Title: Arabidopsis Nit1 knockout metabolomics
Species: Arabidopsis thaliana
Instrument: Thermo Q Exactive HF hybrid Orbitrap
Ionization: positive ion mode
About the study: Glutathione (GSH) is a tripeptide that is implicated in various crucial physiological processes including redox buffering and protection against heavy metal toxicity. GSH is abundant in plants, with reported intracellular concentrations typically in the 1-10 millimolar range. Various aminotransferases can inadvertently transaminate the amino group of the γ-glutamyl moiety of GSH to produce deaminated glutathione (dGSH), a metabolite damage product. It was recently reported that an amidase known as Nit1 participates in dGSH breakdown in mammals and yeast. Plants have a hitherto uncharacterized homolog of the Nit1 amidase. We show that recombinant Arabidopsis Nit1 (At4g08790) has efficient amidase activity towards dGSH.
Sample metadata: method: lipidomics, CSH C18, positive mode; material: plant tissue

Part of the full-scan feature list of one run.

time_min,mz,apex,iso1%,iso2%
0.39,313.032,3.4e6,-,-
0.39,185.032,3.3e6,-,-
0.39,369.118,3.1e6,19,-
0.39,379.043,2.8e6,16,-
0.39,180.087,2.7e6,-,-
0.39,591.148,2.0e6,-,-
0.39,321.096,1.7e6,-,-
0.39,232.041,1.6e6,-,-
0.39,813.259,1.5e6,-,-
0.39,203.053,1.4e6,-,-
0.39,136.062,1.2e6,-,-
0.39,282.155,1.1e6,-,-
0.39,360.165,1.1e6,-,-
0.39,198.097,1.0e6,-,-
0.39,576.179,9.7e5,-,-
0.39,355.179,8.2e5,-,-
0.39,169.058,8.2e5,-,-
0.39,263.017,7.3e5,-,-
0.39,540.244,7.1e5,-,-
0.39,601.153,7.0e5,-,-
0.39,387.128,6.0e5,-,-
0.39,363.069,5.6e5,-,-
0.39,145.050,5.2e5,-,-
0.39,134.081,5.1e5,-,-
0.40,143.082,4.8e6,3,-
0.40,441.137,4.5e6,-,-
0.40,409.111,4.2e6,18,40
0.40,617.126,3.6e6,29,-
0.40,240.866,3.1e6,-,-
0.40,381.095,2.7e6,16,-
0.40,393.135,2.5e6,-,-
0.40,303.084,2.4e6,16,-
0.40,808.303,2.1e6,51,-
0.40,261.156,2.0e6,-,-
0.40,373.080,2.0e6,31,-
0.40,256.002,1.9e6,-,-
0.40,146.093,1.9e6,-,-
0.40,319.079,1.7e6,-,-
0.40,372.927,1.7e6,-,-
0.40,291.084,1.6e6,-,-
0.40,341.818,1.6e6,-,-
0.40,338.064,1.5e6,-,-
0.40,535.181,1.4e6,32,-
0.40,254.161,1.3e6,-,-
0.40,364.083,1.3e6,-,-
0.40,150.007,1.3e6,-,-
0.40,362.064,1.3e6,-,-
0.40,293.182,1.2e6,-,-
0.40,178.126,9.5e5,-,-
0.40,365.067,9.5e5,-,-
0.40,133.061,8.3e5,-,-
0.40,526.037,7.6e5,-,-
0.40,409.184,7.4e5,-,-
0.40,621.158,7.2e5,-,-
0.40,487.193,6.9e5,-,-
0.40,327.048,6.4e5,-,-
0.40,615.169,6.3e5,-,-
0.40,374.121,6.0e5,-,-
0.40,389.157,5.9e5,-,-
0.40,331.079,5.7e5,-,-
0.41,274.873,3.5e6,-,-
0.41,223.876,3.3e6,-,-
0.41,192.142,3.1e6,-,-
0.41,307.838,2.3e6,-,-
0.41,173.140,2.3e6,-,-
0.41,291.864,2.0e6,-,-
0.41,538.133,1.6e6,-,-
0.41,222.988,1.5e6,-,-
0.41,307.177,1.4e6,-,-
0.41,174.035,1.2e6,-,-
0.41,416.999,1.2e6,-,-
0.41,141.913,1.2e6,-,-
0.41,273.973,1.2e6,-,-
0.41,296.066,9.6e5,-,-
0.41,299.053,9.3e5,-,-
0.41,181.962,8.6e5,-,-
0.41,230.098,8.5e5,-,-
0.41,208.973,8.4e5,-,-
0.41,159.124,8.2e5,-,-
0.41,241.155,7.4e5,-,-
0.41,121.065,5.8e5,-,-
0.41,339.084,5.7e5,-,-
0.41,160.108,5.5e5,-,-
0.41,290.847,5.1e6,-,-
0.41,206.886,4.1e6,-,-
0.41,132.126,2.7e6,-,-
0.41,145.145,2.3e6,-,-
0.41,130.098,1.8e6,-,-
0.41,188.176,1.6e6,-,-
0.41,122.925,1.4e6,-,-
0.41,202.030,1.3e6,-,-
0.41,213.075,1.0e6,-,-
0.41,150.078,9.8e5,-,-
0.41,236.905,9.8e5,-,-
0.41,156.042,8.8e5,-,-
0.41,233.132,6.8e5,-,-
0.41,248.208,6.4e5,-,-
0.41,258.074,6.3e5,-,-
0.41,201.089,5.8e5,-,-
0.41,189.135,5.1e5,-,-
0.42,166.086,3.1e6,10,-
0.42,203.014,2.4e6,-,-
0.42,148.114,1.9e6,-,-
0.42,151.035,1.8e6,-,-
0.42,132.102,1.7e6,-,-
0.42,189.053,1.4e6,-,-
0.42,233.079,1.1e6,-,-
0.42,305.100,1.1e6,-,-
0.42,164.074,1.0e6,-,-
0.42,189.160,6.5e5,-,-
0.42,168.046,5.8e5,-,-
0.42,192.077,5.8e5,-,-
0.42,188.071,5.6e5,-,-
0.43,147.048,3.2e6,10,-
0.43,129.037,2.2e6,-,-
0.43,165.058,2.1e6,-,-
0.43,220.118,1.6e6,-,-
0.43,198.035,1.5e6,-,-
0.43,170.081,1.1e6,-,-
0.43,195.123,1.1e6,-,-
0.43,170.066,1.0e6,-,-
0.43,147.063,5.5e5,-,-
0.43,239.149,5.0e5,-,-
0.43,245.006,5.0e5,-,-
0.43,191.121,1.3e6,-,-
0.43,229.038,8.7e5,-,-
0.44,277.032,2.4e6,-,-
0.44,316.212,1.0e6,-,-
0.44,200.074,8.7e5,-,-
0.44,275.043,5.3e5,-,-
0.45,259.048,2.9e6,13,-
0.45,392.074,2.5e6,19,-
0.45,344.053,2.3e6,18,-
0.45,808.303,2.3e6,37,-
0.45,130.065,1.8e6,-,-
0.45,323.053,1.2e6,-,-
0.45,427.173,1.0e6,-,-
0.45,535.181,1.0e6,-,-
0.45,439.137,8.9e5,-,-
0.45,319.115,8.7e5,-,-
0.45,226.066,8.1e5,-,-
0.45,387.142,6.9e5,-,-
0.45,371.147,6.4e5,-,-
0.45,423.142,5.2e5,-,-
0.45,517.203,4.5e6,24,-
0.45,404.228,4.0e6,19,-
0.45,559.288,3.6e6,23,-
0.45,191.143,3.3e6,13,20
0.45,229.155,3.3e6,13,-
0.45,174.095,3.0e6,11,-
0.45,221.092,3.0e6,12,-
0.45,192.066,2.9e6,-,-
0.45,829.233,2.7e6,44,-
0.45,209.154,2.5e6,-,-
0.45,371.207,2.3e6,22,-
0.45,406.208,2.2e6,24,-
0.45,404.192,2.2e6,23,-
0.45,146.060,2.0e6,-,-
0.45,225.149,1.9e6,16,-
0.45,387.202,1.9e6,23,-
0.45,335.160,1.8e6,-,-
0.45,133.101,1.7e6,-,-
0.45,239.092,1.7e6,-,-
0.45,416.264,1.6e6,-,-
0.45,193.126,1.3e6,-,-
0.45,221.121,1.3e6,-,-
0.45,137.096,1.3e6,-,-
0.45,561.305,1.3e6,38,-
0.45,218.121,1.2e6,-,-
0.45,349.126,1.2e6,-,-
0.45,380.192,1.1e6,-,-
0.45,191.082,1.0e6,-,-
0.45,189.127,8.7e5,-,-
0.45,305.150,8.5e5,-,-
0.45,257.102,8.3e5,-,-
0.45,365.171,8.2e5,-,-
0.45,369.191,7.9e5,-,-
0.45,373.116,7.8e5,-,-
0.45,195.062,7.8e5,-,-
0.45,170.118,7.8e5,-,-
0.45,210.062,7.8e5,-,-
0.45,321.145,7.8e5,-,-
0.45,323.258,7.2e5,-,-
0.45,302.124,7.0e5,-,-
0.45,351.155,7.0e5,-,-
0.45,162.055,6.7e5,-,-
0.45,237.112,6.6e5,-,-
0.45,169.134,6.4e5,-,-
0.45,180.102,6.2e5,-,-
0.45,437.121,5.9e5,-,-
0.45,163.112,5.8e5,-,-
0.45,135.117,5.6e5,-,-
0.45,210.089,5.5e5,-,-
0.45,397.127,5.5e5,-,-
0.45,180.069,5.3e5,-,-
0.45,226.084,5.3e5,-,-
0.45,183.102,5.3e5,-,-
0.45,145.076,5.3e5,-,-
0.45,191.110,5.2e5,-,-
0.45,182.081,5.1e5,-,-
0.45,306.097,5.0e5,-,-
0.46,164.020,4.6e6,-,-
0.46,133.076,3.3e6,-,-
0.46,575.176,3.0e6,30,-
0.46,141.001,2.6e6,-,-
0.46,432.259,2.2e6,18,-
0.46,172.133,2.2e6,-,-
0.46,235.181,2.1e6,-,-
0.46,409.184,2.0e6,17,-
0.46,538.133,1.3e6,-,-
0.46,427.137,1.2e6,-,-
0.46,297.064,1.1e6,-,-
0.46,203.110,1.1e6,-,-
0.46,503.321,1.0e6,-,-
0.46,813.258,9.1e5,-,-
0.46,401.121,8.5e5,-,-
0.46,323.124,8.2e5,-,-
0.46,543.315,8.2e5,-,-
0.46,406.244,7.4e5,-,-
0.46,393.189,6.3e5,-,-
0.46,149.096,5.4e5,-,-
0.46,215.992,4.4e6,-,-
0.46,179.035,3.9e6,-,-
0.46,353.135,3.3e6,-,-
0.46,240.082,3.3e6,-,-
0.46,259.108,1.9e6,-,-
0.46,279.063,1.6e6,-,-
0.46,289.231,1.5e6,-,-
0.46,138.128,1.0e6,-,-
0.46,201.066,9.2e5,-,-
0.46,182.027,7.6e5,-,-
0.46,198.149,7.2e5,-,-
0.46,224.108,5.3e5,-,-
0.46,217.989,5.2e5,-,-
0.47,247.184,3.4e6,17,-
0.47,258.134,3.3e6,-,-
0.47,286.165,1.4e6,-,-
0.47,205.097,1.3e6,-,-
0.47,200.018,8.7e5,-,-
0.47,200.128,8.2e5,-,-
0.47,273.124,8.2e5,-,-
0.47,144.048,7.7e5,-,-
0.48,212.165,3.3e6,-,-
0.48,230.175,3.1e6,-,-
0.48,212.092,2.1e6,-,-
0.48,236.113,1.3e6,-,-
0.48,179.107,1.2e6,-,-
0.48,193.050,9.2e5,-,-
0.48,284.186,8.0e5,-,-
0.48,235.148,5.7e5,-,-
0.48,237.109,4.5e6,-,-
0.48,242.175,4.2e6,16,-
0.48,128.053,2.6e6,5,-
0.48,239.128,1.4e6,-,-
0.48,200.165,1.3e6,9,-
0.48,447.177,1.1e6,-,-
0.48,275.233,1.0e6,-,-
0.48,230.007,9.2e5,-,-
0.48,423.203,7.9e5,-,-
0.48,184.133,7.6e5,-,-
0.48,133.068,6.8e5,-,-
0.48,235.073,6.1e5,-,-
0.48,144.982,5.9e5,-,-
0.48,256.155,5.3e5,-,-
0.48,214.034,5.0e5,-,-
0.49,209.201,3.2e6,-,-
0.49,261.254,1.7e6,-,-
0.49,254.152,8.8e5,-,-
0.49,238.178,6.6e5,-,-
0.50,168.102,1.2e6,-,-
0.50,183.078,5.5e5,-,-
0.51,282.147,2.6e6,13,-
0.51,163.133,2.3e6,9,-
0.51,266.173,1.9e6,13,-
0.51,207.159,1.3e6,-,-
0.51,251.125,1.2e6,11,-
0.51,181.122,9.9e5,15,-
0.51,180.175,6.2e5,-,-
0.51,236.132,6.0e5,-,-
0.51,227.128,1.3e6,12,-
0.51,246.170,7.0e5,-,-
0.51,229.144,5.5e5,-,-
0.51,430.244,5.1e5,-,-
0.52,171.149,4.8e6,10,-
0.52,214.180,1.1e6,18,-
0.52,243.207,8.9e5,-,-
0.52,275.269,7.6e5,-,-
0.52,237.149,5.7e5,-,-
0.52,298.178,5.2e5,-,-
0.52,282.204,5.0e5,-,-
0.53,230.212,4.1e6,-,-
0.53,257.129,9.2e5,-,-
0.54,225.196,3.9e6,-,-
0.54,149.024,2.2e6,-,-
0.54,307.188,1.0e6,-,-
0.54,156.084,9.8e5,-,-
0.54,270.254,6.8e5,-,-
0.54,242.065,6.2e5,-,-
0.54,258.039,6.0e5,-,-
0.54,158.097,5.6e5,-,-
0.54,256.170,1.8e6,22,-
0.54,665.406,1.5e6,42,10
0.54,214.101,7.1e5,-,-
0.54,291.080,5.9e5,-,-
0.55,223.054,8.7e5,-,-
0.56,250.178,4.5e6,15,-
0.56,266.152,3.8e6,13,6
0.56,193.159,1.4e6,16,-
0.56,211.170,1.4e6,12,-
0.56,175.148,8.3e5,-,-
0.56,214.080,6.7e5,-,-
0.56,292.264,5.8e5,-,-
0.57,173.165,1.6e6,-,-
0.57,149.023,2.3e6,-,-
0.57,201.048,7.5e5,-,-
0.57,340.248,6.5e5,-,-
0.57,244.228,6.1e5,-,-
0.58,256.080,3.8e6,10,7
0.58,321.203,3.3e6,12,9
0.58,272.054,2.6e6,7,16
0.58,170.100,2.2e6,-,-
0.58,467.189,1.7e6,-,-
0.58,335.219,8.3e5,-,-
0.58,278.136,8.2e5,-,-
0.58,244.191,8.0e5,-,-
0.58,238.090,5.1e5,-,-
0.59,279.094,5.2e6,16,-
0.59,337.199,3.2e6,18,-
0.59,141.001,2.5e6,8,-
0.59,291.196,1.6e6,23,-
0.59,214.102,8.6e5,-,-
0.60,181.122,1.7e6,13,-
0.60,237.069,1.6e6,-,-
0.60,272.222,1.1e6,-,-
0.60,254.212,7.3e5,-,-
0.61,255.159,8.7e5,-,-
0.61,272.186,7.8e5,-,-
0.61,300.217,7.7e5,-,-
0.62,229.069,6.2e5,-,-
0.63,460.270,2.1e6,27,-
0.63,415.212,1.8e6,25,-
0.63,432.238,9.0e5,28,-
0.63,343.296,6.1e5,-,-
0.64,248.114,7.4e5,-,-
0.64,340.249,4.6e6,21,-
0.64,368.280,3.4e6,25,-
0.64,327.008,1.0e6,-,-
0.64,329.005,8.6e5,-,-
0.64,345.204,7.6e5,-,-
0.64,263.082,6.8e5,-,-
0.64,361.178,5.9e5,-,-
0.64,446.312,5.5e5,-,-
0.65,225.196,4.0e6,16,-
0.65,275.201,2.8e6,18,7
0.65,257.190,1.4e6,20,-
0.66,1049.326,5.1e6,18,-
0.66,1049.076,4.2e6,106,-
0.66,1049.828,2.8e6,-,-
0.66,1048.825,1.8e6,-,-
0.67,214.080,7.7e5,-,-
0.67,1052.830,6.7e5,76,-
0.67,1052.580,5.2e5,132,-
0.68,149.023,2.9e6,-,-
0.68,453.168,2.0e6,30,-
0.68,271.144,1.7e6,15,-
0.68,271.169,1.6e6,19,-
0.68,502.317,1.3e6,36,-
0.68,281.139,8.5e5,-,-
0.69,437.194,1.8e6,23,3
0.69,459.249,7.5e5,-,-
0.71,256.227,1.1e6,18,-
0.72,428.385,1.6e6,22,-
0.72,244.206,9.5e5,19,-
0.73,363.262,1.3e6,20,-
0.73,343.227,8.1e5,25,-
0.74,214.252,1.0e6,-,-
0.74,420.275,6.7e5,32,-
0.74,448.306,5.3e5,22,-
0.74,509.273,2.4e6,-,-
0.74,504.317,1.6e6,-,-
0.74,325.238,6.0e5,-,-
0.74,149.060,5.2e5,-,-
0.75,599.410,5.3e6,40,-
0.75,378.291,1.9e6,29,-
0.75,372.275,1.3e6,-,-
0.75,301.217,1.2e6,-,-
0.75,358.296,8.4e5,15,-
0.75,277.180,8.2e5,-,-
0.75,230.248,7.8e5,-,-
0.75,283.206,6.7e5,-,-
0.75,357.147,5.4e5,23,-
0.75,295.191,5.4e5,-,-
0.75,1052.820,5.4e5,-,-
0.75,383.259,5.1e5,-,-
0.76,149.024,2.7e6,-,-
0.76,213.149,1.4e6,-,-
0.76,376.306,1.1e6,-,-
0.76,181.122,1.0e6,12,-
0.76,293.211,9.1e5,-,-
0.84,331.217,5.6e5,-,-
